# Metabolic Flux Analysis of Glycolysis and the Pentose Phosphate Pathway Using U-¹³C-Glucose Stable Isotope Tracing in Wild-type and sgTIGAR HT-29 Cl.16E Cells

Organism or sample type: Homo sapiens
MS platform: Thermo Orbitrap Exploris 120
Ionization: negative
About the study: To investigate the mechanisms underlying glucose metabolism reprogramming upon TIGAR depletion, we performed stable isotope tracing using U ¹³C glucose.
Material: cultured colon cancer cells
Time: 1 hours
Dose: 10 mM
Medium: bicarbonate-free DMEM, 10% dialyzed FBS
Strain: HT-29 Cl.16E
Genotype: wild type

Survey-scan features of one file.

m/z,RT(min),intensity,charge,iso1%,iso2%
154.9474,7.53,2.5e5,-,-,-
227.1013,7.53,6.8e5,-,-,-
133.0143,7.53,5.1e5,-,-,-
230.0758,7.54,7.9e5,-,-,-
299.1701,7.54,2.6e5,-,-,-
482.9811,7.54,2.6e5,-,-,-
191.0197,7.54,2.3e5,-,-,-
116.9286,7.54,6.2e5,-,-,-
525.9412,7.54,5.2e5,-,-,-
313.1858,7.54,2.8e5,-,-,-
134.0473,7.56,2.1e5,-,-,-
131.0826,7.57,2.0e6,-,-,-
503.9594,7.58,9.4e5,-,-,-
402.0109,7.58,5.5e5,1,12,-
78.9590,7.58,3.8e5,-,-,-
216.0602,7.58,3.2e5,-,-,-
89.0244,7.59,3.0e5,-,-,-
112.0517,7.60,5.1e5,-,-,-
213.0857,7.60,3.1e5,1,12,-
143.9915,7.60,2.8e5,-,-,-
116.9286,7.61,6.0e5,-,-,-
133.0143,7.61,4.4e5,-,-,-
251.4697,7.61,5.7e5,1,6,-
78.9591,7.61,3.5e5,-,-,-
96.9696,7.63,2.1e5,-,-,-
141.0170,7.65,1.7e6,-,-,-
563.9678,7.65,5.6e5,-,-,-
134.8947,7.65,2.5e5,-,-,-
168.9894,7.66,4.8e5,-,-,-
154.9474,7.67,2.1e5,-,-,-
585.9498,7.68,2.7e5,-,-,-
141.0170,7.69,1.8e6,-,-,-
116.9286,7.70,6.5e5,-,-,-
89.0244,7.72,2.5e5,-,-,-
141.0170,7.72,1.8e6,-,-,-
112.0517,7.72,4.7e5,-,-,-
194.9058,7.73,9.9e5,-,-,-
119.9470,7.73,2.1e5,-,-,-
168.9894,7.74,4.5e5,-,-,-
89.0244,7.76,2.5e5,-,-,-
